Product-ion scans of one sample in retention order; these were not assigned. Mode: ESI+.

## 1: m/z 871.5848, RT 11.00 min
(871.576,100.00%); (869.694,14.15%); (869.633,25.85%); (869.484,13.39%); (867.561,11.13%); (825.606,8.68%); (804.577,12.83%); (803.552,23.02%); (760.644,8.30%); (683.559,8.87%); (614.512,8.68%); (613.460,9.44%); (612.456,11.13%); (595.283,22.64%); (594.279,56.98%); (593.906,8.49%); (593.277,98.49%); (593.126,8.30%); (592.266,50.59%); (588.168,7.92%); (566.897,10.19%); (556.784,8.11%); (549.290,10.75%); (534.252,8.68%); (533.252,49.63%); (519.492,11.70%); (517.236,8.68%); (502.941,8.87%); (497.142,9.06%); (426.394,9.06%); (396.206,10.57%); (362.928,7.92%); (346.256,8.87%); (303.125,8.49%); (295.111,8.11%); (226.949,11.32%)

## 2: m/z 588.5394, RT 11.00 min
(586.909,24.74%); (586.860,24.19%); (586.607,13.44%); (586.511,100.00%); (586.267,18.82%); (586.205,21.51%); (585.574,40.85%); (585.501,31.19%); (585.448,24.19%); (574.525,25.26%); (554.372,23.65%); (545.885,19.35%); (531.418,19.89%); (502.509,18.82%); (332.285,20.42%); (330.238,20.97%); (321.205,25.26%); (295.193,18.82%); (287.131,24.74%); (261.183,21.51%); (245.226,26.35%); (195.061,22.04%); (157.136,24.19%); (151.073,23.65%); (149.055,24.19%); (133.099,21.51%)

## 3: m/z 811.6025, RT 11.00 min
(811.595,100.00%); (809.827,6.93%); (809.625,15.36%); (809.529,12.93%); (808.622,9.55%); (808.301,8.43%); (807.712,10.68%); (807.596,7.49%); (755.651,8.05%); (754.551,9.55%); (740.612,8.99%); (725.533,10.11%); (724.535,9.74%); (723.538,7.12%); (646.510,6.93%); (563.302,7.49%); (555.375,7.31%); (550.354,6.93%); (535.376,6.74%); (533.255,7.12%); (531.404,7.31%); (500.243,7.87%); (469.246,6.74%); (430.918,7.49%); (394.200,10.49%); (358.178,7.49%); (351.173,7.12%); (324.133,6.74%); (301.042,7.12%); (291.182,8.43%); (279.190,6.93%); (243.947,7.12%); (150.126,8.99%); (147.123,7.12%); (146.118,51.86%); (140.051,7.49%)

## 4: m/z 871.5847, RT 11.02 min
(871.574,100.00%); (869.624,23.27%); (868.661,3.86%); (868.583,4.71%); (868.534,4.17%); (867.964,3.71%); (867.552,5.33%); (837.107,3.63%); (822.464,3.63%); (809.603,3.63%); (803.569,12.52%); (739.608,4.33%); (739.536,3.94%); (734.535,3.71%); (702.426,3.56%); (666.382,3.56%); (612.466,6.03%); (598.670,3.56%); (595.264,4.64%); (594.279,18.08%); (593.275,46.07%); (592.269,26.05%); (567.899,6.34%); (535.265,4.56%); (534.255,12.13%); (533.254,41.65%); (498.908,3.79%); (430.918,5.02%); (415.289,3.63%); (401.940,4.95%); (362.926,5.02%); (305.167,4.33%); (294.935,5.56%); (249.182,3.79%); (226.951,13.68%); (158.965,11.52%)

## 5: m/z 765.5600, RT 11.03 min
(765.552,100.00%); (763.515,9.38%); (761.607,7.70%); (749.640,9.05%); (685.437,10.55%); (677.163,6.53%); (634.860,12.73%); (634.477,8.54%); (634.421,7.04%); (632.383,7.37%); (629.508,9.88%); (629.413,8.37%); (617.229,7.54%); (592.966,6.53%); (560.529,6.53%); (537.340,6.53%); (525.489,6.53%); (525.450,7.20%); (509.309,7.37%); (498.894,7.87%); (498.339,6.70%); (498.302,7.87%); (497.311,17.59%); (488.342,7.04%); (484.243,7.20%); (469.276,12.56%); (465.369,7.54%); (430.918,12.90%); (327.899,6.87%); (233.234,7.87%); (227.002,7.70%); (226.953,25.46%); (203.050,8.04%); (175.036,7.70%); (108.079,14.58%); (102.135,11.39%)

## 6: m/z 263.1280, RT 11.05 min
(263.124,100.00%); (261.132,59.52%); (261.059,6.69%); (242.866,9.63%); (239.839,5.71%); (219.856,7.34%); (117.050,6.85%); (97.067,7.67%)

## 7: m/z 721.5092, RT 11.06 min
(721.502,25.15%); (719.817,10.40%); (719.594,4.46%); (718.821,4.74%); (703.448,2.16%); (692.973,2.54%); (690.167,2.11%); (686.603,2.30%); (686.437,8.58%); (685.435,100.00%); (685.329,2.20%); (676.371,2.16%); (663.452,3.45%); (660.594,2.49%); (654.495,2.11%); (652.511,2.25%); (651.829,2.16%); (587.541,2.68%); (586.721,2.11%); (567.913,2.49%); (554.522,2.40%); (498.316,2.01%); (480.243,2.83%); (466.533,3.11%); (465.408,2.20%); (465.267,3.21%); (458.001,2.01%); (433.397,2.30%); (430.905,2.44%); (420.276,3.11%); (419.282,2.64%); (294.811,2.40%); (182.111,2.73%); (145.103,2.68%); (142.942,2.11%)

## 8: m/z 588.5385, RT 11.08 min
(588.530,70.26%); (586.589,7.58%); (586.516,100.00%); (586.402,6.99%); (586.359,6.12%); (585.496,5.25%); (585.428,3.94%); (585.364,4.96%); (584.317,5.54%); (570.517,4.37%); (554.878,5.10%); (547.509,5.69%); (522.509,6.56%); (519.476,4.67%); (451.870,5.25%); (385.879,5.10%); (368.375,5.25%); (348.225,5.54%); (280.195,5.98%); (196.094,5.54%); (179.144,6.85%); (158.958,5.69%); (145.065,5.39%)

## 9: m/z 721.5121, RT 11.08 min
(719.815,7.16%); (719.527,5.47%); (719.484,4.46%); (719.443,6.39%); (718.809,4.77%); (718.588,4.16%); (703.432,4.93%); (691.507,3.16%); (686.512,4.46%); (686.437,5.85%); (686.426,7.24%); (686.354,3.46%); (685.540,5.93%); (685.434,100.00%); (685.362,4.23%); (663.449,3.16%); (660.619,4.23%); (627.561,4.46%); (588.533,3.31%); (586.517,6.01%); (490.936,3.16%); (466.536,4.46%); (466.256,3.62%); (465.256,6.23%); (453.878,3.46%); (446.878,3.70%); (428.373,3.16%); (428.315,3.23%); (420.280,3.85%); (419.279,5.16%); (319.246,3.54%); (279.194,3.31%); (251.180,3.46%); (165.127,3.70%); (163.038,3.85%); (142.079,4.00%)

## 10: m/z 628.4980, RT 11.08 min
(626.631,2.03%); (626.573,3.51%); (626.495,4.06%); (625.639,2.69%); (625.574,2.08%); (625.384,2.36%); (625.324,2.79%); (590.554,2.90%); (585.453,2.03%); (563.498,2.19%); (562.505,10.08%); (561.594,2.47%); (561.501,65.53%); (560.607,4.55%); (560.500,100.00%); (560.383,2.08%); (559.647,2.14%); (558.518,2.19%); (558.475,2.08%); (553.688,2.25%); (491.407,2.25%); (380.425,2.47%); (362.925,2.08%); (362.303,2.19%); (345.204,2.79%); (340.360,3.12%); (333.229,2.03%); (322.351,2.14%); (313.299,2.47%); (312.292,2.36%); (226.951,4.06%); (202.107,2.58%); (142.935,2.79%); (106.073,2.08%)

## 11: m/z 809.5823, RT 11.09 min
(809.573,34.16%); (807.539,12.10%); (745.471,6.80%); (743.490,11.61%); (740.409,7.63%); (739.536,6.63%); (629.557,8.12%); (570.285,11.44%); (560.496,6.80%); (523.597,6.96%); (517.263,6.80%); (507.262,8.62%); (505.287,6.63%); (498.308,11.77%); (497.302,25.05%); (477.373,7.79%); (469.289,7.13%); (381.190,8.46%); (373.181,7.79%); (313.289,7.30%); (306.199,7.79%); (277.147,10.78%); (276.162,7.79%); (275.125,9.45%); (271.108,7.63%); (265.268,6.80%); (249.149,7.79%); (243.953,6.80%); (242.925,7.46%); (226.946,24.05%); (180.067,6.63%); (150.127,6.63%); (147.118,29.35%); (147.090,13.60%); (146.117,100.00%); (100.108,6.80%)

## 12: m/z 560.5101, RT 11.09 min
(560.503,100.00%); (558.559,0.84%)

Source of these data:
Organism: Cyanobacteria
MS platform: maXis
Preparation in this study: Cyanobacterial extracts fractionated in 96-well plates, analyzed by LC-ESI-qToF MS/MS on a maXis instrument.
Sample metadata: method: LC-ESI-qToF MS/MS, maXis
Dataset: Cyanobacteria
MassIVE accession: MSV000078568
